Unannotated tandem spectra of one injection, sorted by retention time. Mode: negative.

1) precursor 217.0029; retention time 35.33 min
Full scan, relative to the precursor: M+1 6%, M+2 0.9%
strong (>30%): 59.0133 174.9926
medium (5-30%): 217.0030
weak (<5%): 132.9819

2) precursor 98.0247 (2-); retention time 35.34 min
strong (>30%): 98.0247
weak (<5%): 54.2322 56.8055 66.6287 70.0293 71.0133 73.7035 77.8171 81.4050 84.1390 93.8169 95.3449 116.5704

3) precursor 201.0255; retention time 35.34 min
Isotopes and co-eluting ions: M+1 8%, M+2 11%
strong (>30%): 59.0133
medium (5-30%): 157.0357 201.0257
weak (<5%): 125.0973 159.0150

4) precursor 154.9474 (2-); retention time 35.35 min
strong (>30%): 154.9474
medium (5-30%): 172.9580
weak (<5%): 59.0132 61.5215 66.5485 67.3921 67.7585 70.9719 72.9927 76.2895 79.9553 80.3985 84.0855 94.0862 95.2748 95.3700 106.1053 109.1420 128.1323 141.6327 150.6898 152.4582

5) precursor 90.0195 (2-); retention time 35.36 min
strong (>30%): 90.0195
medium (5-30%): 59.8439 84.7701 85.2045 93.1879 96.4134

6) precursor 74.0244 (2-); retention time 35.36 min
strong (>30%): 57.9929 74.0244
medium (5-30%): 58.0055
weak (<5%): 53.9745 63.6365 66.0766 66.7684 69.1521 81.6549 82.6148 92.4018 94.1913

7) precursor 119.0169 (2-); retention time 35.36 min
strong (>30%): 76.9697 119.0170
medium (5-30%): 94.9804
weak (<5%): 51.1114 55.4412 59.4308 60.6772 66.7888 70.6248 73.0290 73.4896 75.0084 75.0334 76.6827 82.7204 87.6056 101.0062 102.3891 107.0744 111.8443 126.1731 137.7671

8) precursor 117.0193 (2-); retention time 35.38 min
strong (>30%): 73.0291
medium (5-30%): 99.0087 117.0194

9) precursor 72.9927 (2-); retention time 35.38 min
strong (>30%): 72.9927
weak (<5%): 55.2101 61.3347 62.7637 68.4544 70.9390 75.3215 80.6865 82.0512 84.7431 88.3768

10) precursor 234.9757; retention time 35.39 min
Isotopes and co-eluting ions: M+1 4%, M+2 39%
strong (>30%): 59.0133
medium (5-30%): 131.9727 175.9624

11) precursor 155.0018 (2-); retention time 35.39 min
strong (>30%): 59.0132 72.9926 172.9579
medium (5-30%): 51.0284 56.3515 59.9383 68.5584 73.2055 75.3935 76.6949 81.6224 102.8303 108.4179 121.4959 135.9237 146.3808 160.3855 167.1479 168.8320

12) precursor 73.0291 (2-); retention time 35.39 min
strong (>30%): 73.0291
weak (<5%): 50.4023 59.4288 63.7342 65.2557 66.0372 66.2353 68.6583 69.4230 77.2787 78.2182 89.4854

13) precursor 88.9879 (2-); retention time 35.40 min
strong (>30%): 59.0133 60.9926 88.9878
medium (5-30%): 83.3949
weak (<5%): 53.9809 59.1838 60.3466 65.8533 67.3719 69.5016 70.4914 71.6010 77.0072 79.7339 87.2199 90.7136 98.5794 102.9818 103.0770 105.5467

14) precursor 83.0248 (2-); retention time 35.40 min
strong (>30%): 83.0249
medium (5-30%): 65.0140 79.6750 97.6339
weak (<5%): 52.6735 54.3734 59.3804 64.0061 66.7907 73.4302 92.1743 93.3726 95.4523

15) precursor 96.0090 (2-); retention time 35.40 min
strong (>30%): 52.0186 77.9692 96.0090
medium (5-30%): 57.6185 57.8603 58.5749 58.6750 59.6277 62.1170 68.0138 74.9318 78.9588 80.6408 84.0438 87.8512 97.9112 106.4409 106.4445 109.0775

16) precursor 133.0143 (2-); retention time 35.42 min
strong (>30%): 71.0134 115.0037 133.0143
medium (5-30%): 72.9927 89.0242
weak (<5%): 59.0133 76.9697

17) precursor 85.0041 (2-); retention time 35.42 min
strong (>30%): 85.0041
medium (5-30%): 57.9928
weak (<5%): 51.1526 51.6983 52.2239 60.0315 63.9283 64.2636 68.6121 69.5272 88.9101 100.4147

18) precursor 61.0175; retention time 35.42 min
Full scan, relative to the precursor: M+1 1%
strong (>30%): 61.0175
medium (5-30%): 60.9880
weak (<5%): 60.9926

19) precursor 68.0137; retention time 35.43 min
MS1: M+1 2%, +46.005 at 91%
strong (>30%): 50.0029 68.0137
weak (<5%): 65.9981

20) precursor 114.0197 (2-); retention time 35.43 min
strong (>30%): 96.0090
medium (5-30%): 52.0185 72.9928 114.0197
weak (<5%): 59.9026 61.5837 62.4958 62.9699 72.0087 94.0307 100.2555 109.9979 120.1013

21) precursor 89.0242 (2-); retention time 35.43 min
strong (>30%): 59.0133 60.9925 89.0242
weak (<5%): 53.7280 55.6923 69.5781 70.8282 78.8747 98.9913 102.1537

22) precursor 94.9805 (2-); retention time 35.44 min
strong (>30%): 76.9697 94.9805

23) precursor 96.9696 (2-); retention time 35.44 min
strong (>30%): 78.9587
medium (5-30%): 96.9696

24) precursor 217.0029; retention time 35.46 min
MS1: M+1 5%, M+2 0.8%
strong (>30%): 59.0133 174.9925
medium (5-30%): 217.0029
weak (<5%): 132.9819

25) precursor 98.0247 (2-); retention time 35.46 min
strong (>30%): 98.0247
weak (<5%): 50.9702 59.5382 62.8478 63.8242 67.1392 69.6711 70.0293 71.0134 74.4077 78.4947 88.1776 91.6317 102.6123

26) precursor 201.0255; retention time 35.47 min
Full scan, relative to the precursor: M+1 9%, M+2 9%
strong (>30%): 59.0133
medium (5-30%): 157.0358 201.0255
weak (<5%): 159.0150

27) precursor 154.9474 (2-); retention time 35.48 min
strong (>30%): 154.9474
medium (5-30%): 172.9579
weak (<5%): 54.0173 59.0133 68.3234 72.9926 87.4789 88.2764 90.5742 93.7661 104.5694 146.3353 164.6213 168.6902 174.4089

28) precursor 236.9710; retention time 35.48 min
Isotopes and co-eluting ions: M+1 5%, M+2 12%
strong (>30%): 59.0133 194.9818
medium (5-30%): 78.9587 133.9682 176.9711 177.9579
weak (<5%): 152.9712 164.0478 209.9479

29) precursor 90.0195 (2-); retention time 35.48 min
strong (>30%): 52.3961 60.1962 65.1416 70.7919 73.0948 76.8857 83.3792 85.9462 90.0195 91.6880 95.2417 98.0291

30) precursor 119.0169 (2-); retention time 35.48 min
strong (>30%): 76.9697 119.0170
medium (5-30%): 73.0291 75.0084 94.9805
weak (<5%): 51.0407 51.7206 54.9680 60.9745 70.9739 71.5816 72.2013 73.1328 75.0333 78.9075 86.4003 91.5227 117.0014 134.8375 137.0276

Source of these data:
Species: Mus musculus
MS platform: Thermo Exactive Plus Orbitrap
Preparation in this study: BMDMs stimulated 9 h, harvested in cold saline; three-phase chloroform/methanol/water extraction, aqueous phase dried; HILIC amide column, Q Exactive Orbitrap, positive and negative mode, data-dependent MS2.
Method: HILIC, negative mode
Genotype: wild type
Treatment: cystine starvation plus LPS
Time: 9 h
Material: bone marrow-derived macrophages
Study: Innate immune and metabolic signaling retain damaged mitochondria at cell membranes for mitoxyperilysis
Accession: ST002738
